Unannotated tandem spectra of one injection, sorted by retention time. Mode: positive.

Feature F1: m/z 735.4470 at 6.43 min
strong (>30%): 735.4476
medium (5-30%): 83.0833 226.2028 302.8626 391.2242 407.1408 556.3296 578.9167 631.4158 659.0612 689.4468 709.9988 731.5168
weak (<5%): 341.1997 394.9232 516.3134 574.3710 585.3709 592.5322 597.4211 632.4011 690.3764 690.9849

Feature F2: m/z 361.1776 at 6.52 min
strong (>30%): 361.1770
medium (5-30%): 112.9947 133.0315 167.1108 224.0438 279.2349 302.0672 326.3842

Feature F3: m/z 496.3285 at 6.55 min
strong (>30%): 496.3310
medium (5-30%): 91.0538 99.0817 117.0896 164.9302 241.1013 242.2807 244.1699 253.0720 273.1822 350.2965 377.1748 396.9042 425.1816 443.3887 479.3540 486.3481 488.8925 493.3404 493.8215 494.2794
weak (<5%): 81.0291 190.0199 348.9461 378.0767 400.0023 451.3790 493.2730

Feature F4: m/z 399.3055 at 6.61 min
strong (>30%): 399.3087
medium (5-30%): 260.8667 270.0735 271.2049 327.9944 328.2238 343.2564 357.7051 397.2850 397.3533

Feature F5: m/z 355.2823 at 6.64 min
strong (>30%): 355.2805
medium (5-30%): 77.0003 109.1025 127.1479 230.1421 233.0114 239.1846 251.1396 294.0096 311.1606 313.2981 315.2943 331.2944
weak (<5%): 242.9558 332.3023

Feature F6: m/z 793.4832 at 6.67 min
strong (>30%): 793.4938
medium (5-30%): 126.0547 133.0812 194.1255 255.1414 299.1455 531.3116 543.3837 556.1283 656.2632 661.0096 689.4404 698.9858 701.4943 747.4907 748.5214 772.6416 773.5706 790.5688
weak (<5%): 420.2372 627.0997 714.0577 720.0087

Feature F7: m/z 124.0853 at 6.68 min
strong (>30%): 124.0868
medium (5-30%): 84.0443

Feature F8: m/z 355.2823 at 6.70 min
strong (>30%): 355.2787
medium (5-30%): 97.0092 191.1786 223.0762 313.3061 331.3044 332.3054 349.3096
weak (<5%): 75.0281 85.0933 117.0724 131.0832 137.1305 230.1397 246.0614 295.2848 314.2859 333.3006 353.1986 353.2796

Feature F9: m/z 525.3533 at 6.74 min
strong (>30%): 525.3496
medium (5-30%): 74.9201 117.0883 134.0890 164.9246 168.0354 177.1155 186.1276 215.1401 239.1554 244.1723 279.1478 315.2955 327.2088 422.3370 465.3637 481.7164 509.3772 509.4201
weak (<5%): 431.2795 481.3896 521.2240

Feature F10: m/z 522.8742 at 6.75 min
strong (>30%): 107.9703 117.0906 175.1230 214.1199 215.1403 226.0399 233.1732 254.1614 289.2068 327.2032 377.1644 409.1658 418.9809 419.1041 445.2528 477.8359 520.2673

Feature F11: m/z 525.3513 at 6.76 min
strong (>30%): 525.3493
medium (5-30%): 81.0318 85.0993 113.1315 117.0898 205.1591 231.1991 255.0546 256.2693 314.2148 327.1937 328.1947 331.2116 331.7271 412.9607 429.2751 439.1995 447.2914 509.4102 510.4085
weak (<5%): 80.9492 128.9325 133.0990 176.1374 229.1515 237.9698 255.1466 273.1803

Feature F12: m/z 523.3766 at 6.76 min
strong (>30%): 89.0600 103.0350 117.0911 121.0707 131.0691 186.1284 221.1387 223.0682 284.0249 289.0085 312.0977 314.9684 321.8285 327.1880 384.0142 407.3056 434.2253 470.2223 509.4000

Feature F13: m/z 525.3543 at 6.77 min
strong (>30%): 525.3505
medium (5-30%): 81.0709 99.1157 101.0987 121.0403 135.1206 151.1453 186.1212 215.1443 465.2258 469.2952 510.4124
weak (<5%): 327.2019 344.8552 372.8169 509.3897 514.8479 522.5883 523.3150 523.5905

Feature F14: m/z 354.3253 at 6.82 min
strong (>30%): 77.0075 89.0421 95.0146 117.0728 132.0900 148.0898 167.1250 211.0365 260.7879 295.1877 296.2346 323.1960 331.3001 332.3054 349.3177 354.3225
medium (5-30%): 153.1616 158.9639 244.2106 313.2941 331.2476 350.3235 352.7277

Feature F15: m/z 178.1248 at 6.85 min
strong (>30%): 178.1219
medium (5-30%): 119.0461 120.0545 136.1131 141.0650

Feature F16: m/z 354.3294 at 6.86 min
strong (>30%): 75.0280 99.0927 113.0789 147.0804 153.0922 181.0863 189.0811 196.0844 230.1364 239.8932 263.1003 297.2033 313.2840 331.3064 349.2713 349.3226 352.2700 354.3343

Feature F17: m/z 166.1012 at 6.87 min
strong (>30%): 124.0878
medium (5-30%): 108.0776 109.0999 150.1035

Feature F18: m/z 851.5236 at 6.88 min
strong (>30%): 851.5289
medium (5-30%): 87.0461 184.0830 205.1664 242.9996 292.2115 415.7888 473.2883 549.2418 554.4303 805.5394 806.5153 813.0521
weak (<5%): 401.2532 709.1806 739.0164

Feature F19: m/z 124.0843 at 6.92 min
strong (>30%): 124.0882
medium (5-30%): 123.0667 124.0333
weak (<5%): 123.0503 123.0903

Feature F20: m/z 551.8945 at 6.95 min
strong (>30%): 99.0799 117.0908 179.1008 215.1462 233.1719 288.9474 322.9848 330.1971 373.2185 375.2473 391.0427 452.1168 467.3464 507.3569 540.9163 549.3340 550.3627

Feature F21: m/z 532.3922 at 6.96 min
strong (>30%): 117.0902
medium (5-30%): 105.9458 108.0860 118.0950 135.1042 137.1032 146.1102 175.1326 176.1393 230.0008 233.1392 233.1712 234.1633 266.8510 311.1362 335.1761 355.2873 360.9811 404.9843 407.2619 408.3217 489.8054 530.5040
weak (<5%): 252.9036 407.3105 530.3691

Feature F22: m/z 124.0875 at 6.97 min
strong (>30%): 124.0865
medium (5-30%): 83.0609

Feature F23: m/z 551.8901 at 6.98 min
strong (>30%): 117.0902 145.0102 157.1154 170.0287 172.9972 210.8187 232.1626 235.2200 239.2407 242.2698 244.1673 262.1891 265.0348 273.1871 331.2075 356.2510 389.2246 450.9905 486.1392 494.2513 510.2183 531.9429 532.9844 543.3894 548.8547 549.2910
medium (5-30%): 81.0308

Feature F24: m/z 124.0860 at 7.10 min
strong (>30%): 124.0861
medium (5-30%): 123.0912

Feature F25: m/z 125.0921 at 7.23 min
strong (>30%): 81.0466 83.0590 84.0568

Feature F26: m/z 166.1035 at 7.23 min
strong (>30%): 124.0862
medium (5-30%): 125.0700 149.0494 149.0916

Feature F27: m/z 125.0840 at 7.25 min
strong (>30%): 83.0624 107.0607

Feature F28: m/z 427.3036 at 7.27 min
strong (>30%): 427.3014
medium (5-30%): 125.0671 313.2700
weak (<5%): 80.9477 268.8488 320.2157 365.1336 407.3057 424.5163

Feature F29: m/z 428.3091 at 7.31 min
strong (>30%): 176.1274 187.1477 428.3081
medium (5-30%): 190.0208 314.8841 371.1788 407.2998

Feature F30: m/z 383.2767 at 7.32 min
strong (>30%): 383.2763
medium (5-30%): 128.1064 143.0170 179.1869 381.2164 381.3373
weak (<5%): 196.1274 342.7106

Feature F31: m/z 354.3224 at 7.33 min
strong (>30%): 331.3024
medium (5-30%): 75.0244 79.0229 85.1030 93.0370 95.0176 99.0603 113.0775 117.0721 120.0456 127.1493 131.0899 147.0841 161.1041 181.1210 211.2478 293.0121 294.8327 313.2892 314.2961 332.3038 333.3085 337.8336 349.3044

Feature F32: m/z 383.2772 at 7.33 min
strong (>30%): 383.2811
medium (5-30%): 122.0571 149.1281 163.0735 176.1046 190.1706 197.0654 217.1500 244.0249 268.1331 319.3027 323.8576 338.3347 343.8542 349.3212 381.2461 381.3115 381.3370

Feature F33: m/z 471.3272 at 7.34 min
strong (>30%): 471.3330
medium (5-30%): 145.0963 149.1237 191.1439 245.1171 261.1132 262.8408 277.0600 297.2349 317.0856 353.2672 354.3363 387.0333 463.9804 468.2702 468.4187 469.3280

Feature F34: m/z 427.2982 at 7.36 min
strong (>30%): 427.3039
medium (5-30%): 151.1486 220.8644 424.4872 425.1454 425.2224

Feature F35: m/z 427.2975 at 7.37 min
strong (>30%): 149.0256 162.9046 165.1272 225.1473 228.0831 305.6761 362.1914 381.9625 387.2505 394.8367 405.7753 415.7998 425.3415

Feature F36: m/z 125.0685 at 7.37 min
strong (>30%): 83.0658 84.0584

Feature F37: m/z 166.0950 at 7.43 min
strong (>30%): 124.0860 166.0975
medium (5-30%): 125.0668 125.0848 125.1126 142.9657

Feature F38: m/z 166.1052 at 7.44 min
strong (>30%): 124.0856
medium (5-30%): 125.0748 125.0918 151.0541

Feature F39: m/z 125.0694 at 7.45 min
strong (>30%): 125.0704
medium (5-30%): 83.0667 84.0448 123.0934

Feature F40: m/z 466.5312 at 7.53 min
strong (>30%): 466.5362
medium (5-30%): 86.1032 133.0747 205.0436 265.1348 282.0444 301.9985 407.1737 421.0666 431.2420 449.3347

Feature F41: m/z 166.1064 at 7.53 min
strong (>30%): 124.0864 125.0697
medium (5-30%): 84.0470 85.0408 107.0596 122.0833 150.0697 160.9707

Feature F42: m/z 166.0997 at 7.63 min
strong (>30%): 124.0872 166.0972
medium (5-30%): 125.0654 148.0833
weak (<5%): 83.0605 123.0762 125.0874 142.9689

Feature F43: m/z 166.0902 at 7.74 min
strong (>30%): 124.0873
medium (5-30%): 124.0403 125.0681

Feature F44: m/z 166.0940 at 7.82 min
strong (>30%): 124.0858 166.0970
medium (5-30%): 95.0475 125.0811 140.1063
weak (<5%): 126.0669 152.9534

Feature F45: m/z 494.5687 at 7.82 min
strong (>30%): 494.5694
medium (5-30%): 98.9871 113.0603 124.0854 151.1534 215.1667 314.2804 435.9941 492.5584
weak (<5%): 175.1359 246.9325

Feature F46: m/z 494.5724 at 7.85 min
strong (>30%): 98.9759 129.0676 133.0905 175.1442 211.1160 246.8901 261.1664 417.9314 449.3125 487.6770 492.5476
medium (5-30%): 215.1632 251.0541 310.3546 341.1978 364.1829 378.1794 436.3584

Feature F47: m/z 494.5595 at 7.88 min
strong (>30%): 89.0581 114.8936 133.0876 198.0861 204.0799 215.1087 225.0955 303.1277 333.8339 367.2734 404.7343 449.3806 492.5021 492.5491

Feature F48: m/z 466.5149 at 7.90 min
strong (>30%): 91.0608 113.1493 160.9116 193.1425 208.0687 227.1973 242.2774 268.1613 347.2181 377.2343 405.1912 464.3922

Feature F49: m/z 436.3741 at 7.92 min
strong (>30%): 98.9840
medium (5-30%): 81.0722 116.9977 119.0032 133.0804 159.9924 187.1528 213.0834 261.2150 267.1748 286.0173 288.0773 419.3735
weak (<5%): 395.9338

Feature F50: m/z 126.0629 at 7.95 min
strong (>30%): 126.0664
medium (5-30%): 81.0703 102.9462 124.0841

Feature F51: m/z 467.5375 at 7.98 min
strong (>30%): 467.5353
medium (5-30%): 101.0647 173.0026 177.1249 203.1031 225.0406 225.0620 233.1767 254.1214 278.8003 361.1942 369.2847 373.0818 415.3530 450.4052 465.4633

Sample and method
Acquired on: maXis
Study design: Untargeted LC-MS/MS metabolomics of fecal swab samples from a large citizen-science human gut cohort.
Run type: blank
Title: AmericanGut3K dataset
Repository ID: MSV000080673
